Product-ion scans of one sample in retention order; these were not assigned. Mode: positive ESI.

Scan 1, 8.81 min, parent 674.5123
    125.003|14.1
    165.111|14.7
    166.102|13.8
    177.092|23.1
    184.073|100.0
    309.181|12.6
    311.261|65.0
    312.257|17.0
    364.259|22.0
    533.500|15.9

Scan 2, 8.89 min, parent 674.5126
    123.119|13.5
    184.071|100.0
    184.095|14.5
    251.273|12.3
    311.256|67.4
    312.258|22.7
    339.287|12.1
    364.267|14.1
    391.217|13.9
    405.351|14.9

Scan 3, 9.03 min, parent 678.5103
    107.089|15.5
    127.151|8.6
    183.207|9.9
    184.072|100.0
    184.118|9.2
    185.075|23.6
    311.255|12.0
    312.257|13.8
    536.482|9.0
    537.519|15.5

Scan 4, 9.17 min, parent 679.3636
    184.073|100.0
    313.273|14.1
    335.177|47.5
    453.137|17.1
    509.181|19.4
    537.526|18.4
    565.244|28.0
    621.306|29.1
    622.308|15.2
    643.296|31.3

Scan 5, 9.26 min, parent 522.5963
    97.106|9.7
    110.103|8.8
    132.098|9.7
    184.072|13.2
    185.077|11.3
    270.327|8.8
    348.274|9.4
    362.188|8.8
    520.585|14.5
    522.598|100.0

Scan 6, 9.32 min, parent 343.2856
    66.988|7.2
    74.007|6.2
    109.102|9.7
    137.142|6.6
    184.074|100.0
    209.215|6.7
    236.232|7.6
    241.235|8.7
    264.267|77.3
    265.273|14.8

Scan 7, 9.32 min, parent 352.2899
    125.001|4.0
    184.072|100.0
    185.076|10.4
    256.263|5.1
    264.268|58.5
    265.270|19.0

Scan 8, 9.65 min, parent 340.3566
    116.107|3.7
    123.119|9.1
    124.998|4.0
    135.115|4.2
    151.013|3.9
    184.070|14.7
    184.110|4.8
    264.265|12.3
    338.338|4.9
    340.356|100.0

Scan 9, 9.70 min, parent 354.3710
    98.984|4.4
    125.000|18.7
    184.072|100.0
    185.073|9.6
    256.260|4.9
    264.268|38.7
    265.270|11.4
    284.292|18.1
    285.297|7.2
    354.371|20.6

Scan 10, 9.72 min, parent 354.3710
    98.986|5.6
    125.001|20.7
    184.073|100.0
    185.073|11.2
    256.259|3.8
    264.267|58.7
    265.272|12.2
    284.295|12.1
    285.302|6.6
    354.372|12.1

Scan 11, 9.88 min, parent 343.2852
    104.073|19.0
    183.173|13.6
    184.073|100.0
    185.074|29.6
    199.067|13.6
    199.180|15.0
    264.268|79.8
    265.274|50.5
    285.151|13.4
    341.162|14.1

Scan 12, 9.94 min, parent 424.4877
    95.087|7.4
    121.101|11.9
    159.116|8.1
    209.079|8.9
    214.256|8.0
    257.309|8.8
    350.079|7.5
    359.330|9.2
    408.428|8.8
    424.486|100.0

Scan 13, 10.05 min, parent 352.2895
    124.999|8.0
    184.072|100.0
    185.076|13.1
    221.113|3.7
    236.237|4.3
    256.264|8.5
    264.267|75.6
    265.273|28.3
    266.276|3.9
    312.323|6.3

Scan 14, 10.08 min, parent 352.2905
    109.105|4.3
    121.101|3.9
    124.997|9.1
    175.096|4.3
    175.148|3.9
    177.161|3.9
    184.073|100.0
    243.212|4.1
    264.267|67.1
    265.276|21.5

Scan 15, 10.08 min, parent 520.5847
    114.055|33.3
    147.118|35.5
    194.996|30.6
    254.290|32.3
    451.218|28.0
    461.435|33.9
    462.383|30.6
    473.391|30.6
    506.565|28.5
    520.583|100.0

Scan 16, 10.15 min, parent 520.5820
    95.087|16.4
    185.077|13.2
    224.210|13.4
    268.310|11.7
    271.236|12.1
    282.324|16.0
    461.396|20.6
    479.083|12.5
    481.522|15.8
    520.579|100.0

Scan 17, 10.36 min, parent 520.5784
    95.089|12.8
    183.065|13.9
    254.288|14.1
    285.291|13.2
    293.124|13.2
    480.513|46.9
    481.517|19.1
    488.443|14.5
    518.422|13.0
    520.583|100.0

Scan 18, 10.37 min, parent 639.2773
    147.117|10.3
    213.161|9.5
    215.143|19.2
    223.051|26.9
    271.204|32.7
    279.114|100.0
    280.116|19.1
    335.176|25.7
    336.178|7.8
    639.281|8.4

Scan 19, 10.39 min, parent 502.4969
    96.082|15.3
    159.114|19.9
    164.006|13.4
    173.131|19.2
    181.078|15.1
    239.021|14.1
    323.186|15.6
    442.403|13.9
    500.424|13.9
    502.499|100.0

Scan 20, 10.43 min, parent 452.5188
    113.056|13.3
    113.096|12.2
    171.110|13.5
    183.089|13.3
    187.034|12.9
    243.287|12.2
    310.252|14.6
    317.173|13.7
    450.500|20.6
    452.522|100.0

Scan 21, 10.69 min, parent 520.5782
    167.180|11.6
    228.228|16.2
    256.262|11.4
    268.300|11.9
    270.288|10.8
    322.167|10.8
    480.515|33.0
    481.509|17.2
    518.425|11.0
    520.580|100.0

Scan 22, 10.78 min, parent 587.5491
    110.070|12.6
    283.330|10.7
    306.311|12.2
    309.111|11.5
    317.160|13.7
    335.261|13.5
    529.461|11.8
    531.475|22.5
    585.477|28.5
    587.545|100.0

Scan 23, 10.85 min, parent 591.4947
    236.235|32.6
    252.268|21.5
    254.248|20.8
    264.267|100.0
    265.271|10.3
    282.277|22.6
    310.307|12.3
    325.318|13.3
    531.464|19.5
    591.494|21.7

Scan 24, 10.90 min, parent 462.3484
    111.115|12.6
    133.098|14.6
    150.132|12.4
    165.087|12.1
    191.146|14.6
    202.162|12.4
    233.226|14.4
    314.306|14.4
    367.325|13.9
    462.348|100.0

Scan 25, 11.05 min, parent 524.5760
    242.285|10.8
    254.283|13.9
    268.302|10.5
    269.293|8.3
    282.317|15.0
    284.294|8.4
    506.560|10.2
    507.545|9.9
    522.590|17.1
    524.578|100.0

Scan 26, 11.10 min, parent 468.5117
    135.115|16.9
    137.128|15.7
    166.171|15.5
    258.282|15.5
    287.174|23.9
    293.070|15.7
    296.336|15.7
    465.547|15.5
    466.532|100.0
    468.513|54.4

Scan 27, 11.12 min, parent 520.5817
    109.102|13.1
    242.288|28.3
    256.264|34.0
    268.299|24.0
    282.322|24.7
    315.195|13.6
    517.563|14.1
    518.368|21.1
    518.513|16.1
    520.584|100.0

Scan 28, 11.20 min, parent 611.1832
    167.062|21.3
    221.087|24.8
    225.038|28.3
    239.092|52.6
    285.005|44.6
    299.061|27.1
    355.068|100.0
    356.066|31.3
    357.062|22.6
    609.345|41.4

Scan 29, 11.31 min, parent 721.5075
    164.007|7.7
    184.072|100.0
    185.073|17.2
    279.267|4.5
    542.489|6.3
    608.398|7.4
    663.449|8.9
    666.480|4.5
    681.475|5.8
    685.433|12.9

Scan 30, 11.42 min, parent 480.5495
    251.204|4.7
    254.283|8.3
    256.260|6.0
    282.060|6.4
    289.298|5.6
    321.176|4.7
    345.168|4.4
    436.485|7.1
    478.501|6.9
    480.550|100.0

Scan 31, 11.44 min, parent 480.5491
    151.076|4.0
    190.064|3.6
    233.205|3.8
    256.296|6.1
    312.321|4.4
    431.424|4.7
    436.476|8.3
    478.319|4.3
    478.506|5.7
    480.551|100.0

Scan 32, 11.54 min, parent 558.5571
    166.104|10.6
    177.116|13.9
    263.086|9.5
    272.297|10.9
    294.128|11.2
    325.174|9.2
    347.275|9.2
    382.220|9.2
    383.200|10.1
    558.557|100.0

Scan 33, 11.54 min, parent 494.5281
    240.264|6.5
    242.252|6.1
    254.281|14.4
    268.298|8.8
    270.321|5.0
    272.294|9.2
    478.504|5.6
    479.535|4.4
    492.548|22.3
    494.530|100.0

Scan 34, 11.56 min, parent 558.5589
    158.969|7.9
    179.146|9.3
    270.222|9.3
    361.166|8.4
    424.200|7.1
    466.531|7.5
    516.507|8.5
    555.522|10.7
    556.470|8.3
    558.557|100.0

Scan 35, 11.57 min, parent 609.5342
    130.097|15.8
    179.066|14.9
    238.953|15.8
    253.142|17.7
    281.310|14.7
    282.309|18.1
    284.293|13.4
    334.108|13.6
    371.371|14.9
    609.527|100.0

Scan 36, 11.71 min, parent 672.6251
    109.106|18.1
    175.103|13.4
    179.113|17.6
    184.072|56.9
    195.218|15.1
    295.179|16.7
    369.296|15.3
    385.972|13.9
    670.560|13.7
    672.624|100.0

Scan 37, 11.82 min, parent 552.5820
    254.281|23.6
    264.269|55.2
    265.270|20.5
    268.300|19.4
    282.277|24.7
    282.311|19.4
    296.335|24.0
    492.550|100.0
    493.550|33.9
    550.621|59.2

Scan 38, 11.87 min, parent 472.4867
    107.048|8.6
    110.072|7.9
    138.051|8.1
    267.022|7.6
    279.097|9.1
    389.264|8.5
    429.311|17.7
    469.555|13.3
    470.304|13.0
    472.487|100.0

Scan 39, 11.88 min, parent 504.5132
    98.060|21.6
    124.019|20.1
    240.268|34.6
    256.259|20.1
    256.296|22.3
    303.125|20.1
    371.240|20.1
    375.165|20.8
    502.434|25.4
    504.513|100.0

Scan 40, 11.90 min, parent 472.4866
    169.088|7.5
    196.083|11.2
    275.245|8.6
    287.185|11.2
    364.431|8.2
    379.212|7.6
    385.271|7.6
    387.240|8.0
    470.315|11.2
    472.486|100.0

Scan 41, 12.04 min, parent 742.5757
    120.966|6.4
    146.983|10.7
    164.006|13.8
    184.074|100.0
    185.075|5.1
    339.289|5.2
    603.532|7.1
    681.478|5.4
    683.496|9.7
    742.574|7.4

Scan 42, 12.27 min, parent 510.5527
    242.289|18.8
    254.286|23.9
    258.276|9.0
    259.283|8.6
    282.317|8.1
    490.529|12.2
    492.554|10.7
    508.551|64.6
    508.572|72.8
    510.559|100.0

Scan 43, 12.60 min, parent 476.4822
    111.119|20.6
    148.982|18.1
    228.264|15.6
    242.246|16.3
    313.214|18.1
    338.266|15.3
    420.828|15.3
    431.344|17.5
    473.360|25.8
    476.482|100.0

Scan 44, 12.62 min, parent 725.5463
    121.102|28.5
    164.009|67.4
    184.073|36.2
    279.265|40.2
    339.285|34.2
    361.272|100.0
    362.271|38.6
    583.508|35.5
    666.479|62.0
    681.484|36.0

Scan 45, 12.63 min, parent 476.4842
    252.242|24.0
    256.289|22.3
    274.108|24.5
    313.274|22.7
    349.224|20.5
    383.217|34.9
    429.288|22.3
    473.369|19.7
    474.479|24.0
    476.484|100.0

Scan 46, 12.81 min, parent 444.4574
    107.075|9.5
    165.094|14.0
    172.078|11.3
    173.139|10.9
    203.098|8.8
    263.271|10.5
    274.253|9.7
    309.874|12.5
    357.140|9.3
    444.455|100.0

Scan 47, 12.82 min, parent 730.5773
    184.073|100.0
    185.074|7.0
    191.177|5.5
    195.177|6.8
    337.271|6.6
    339.288|34.4
    340.289|7.6
    390.272|6.8
    587.536|10.0
    591.555|7.0

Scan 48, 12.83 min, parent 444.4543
    116.051|9.6
    151.074|8.3
    162.109|14.3
    167.141|11.0
    248.170|11.9
    297.144|8.7
    371.206|10.8
    375.196|8.7
    442.310|9.4
    444.454|100.0

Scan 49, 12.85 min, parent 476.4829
    124.090|8.1
    257.184|7.5
    322.360|8.1
    339.196|8.7
    347.180|7.4
    377.213|9.6
    421.196|10.3
    431.317|9.0
    474.365|9.3
    476.484|100.0

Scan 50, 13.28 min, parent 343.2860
    132.098|15.1
    184.073|40.6
    185.077|14.4
    201.142|13.9
    240.232|100.0
    241.228|15.1
    242.242|16.0
    264.266|17.4
    265.269|14.4
    266.999|16.2

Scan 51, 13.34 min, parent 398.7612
    184.072|30.9
    256.000|22.0
    264.266|23.7
    313.204|34.7
    319.191|71.5
    329.202|20.7
    337.203|100.0
    338.207|20.1
    339.216|32.5
    357.239|19.1

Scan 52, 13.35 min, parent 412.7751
    319.192|69.4
    321.212|24.0
    336.172|20.9
    337.204|100.0
    338.207|29.6
    339.218|51.2
    371.262|56.9
    371.765|25.7
    380.271|36.7
    380.769|19.8

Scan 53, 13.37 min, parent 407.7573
    124.998|30.4
    184.071|75.7
    295.191|69.1
    313.201|60.6
    319.194|45.1
    331.216|86.7
    335.166|100.0
    336.171|44.4
    337.203|39.6
    347.185|36.5

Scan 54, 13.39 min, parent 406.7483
    179.966|21.1
    184.073|100.0
    264.269|42.4
    295.194|42.1
    313.204|41.3
    331.215|26.9
    335.164|62.0
    336.171|28.5
    337.209|24.8
    339.222|21.5

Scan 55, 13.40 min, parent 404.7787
    104.109|28.1
    184.072|41.1
    295.195|50.3
    313.207|41.3
    331.213|100.0
    332.220|28.6
    335.168|34.5
    337.199|44.2
    355.189|29.2
    361.202|34.3

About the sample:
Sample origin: Homo sapiens
MS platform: maXis
Treatment: uncultured sputum
Material: cystic fibrosis sputum
Clinical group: cystic fibrosis
Dataset: WinCF pH Experiment Dec 2015
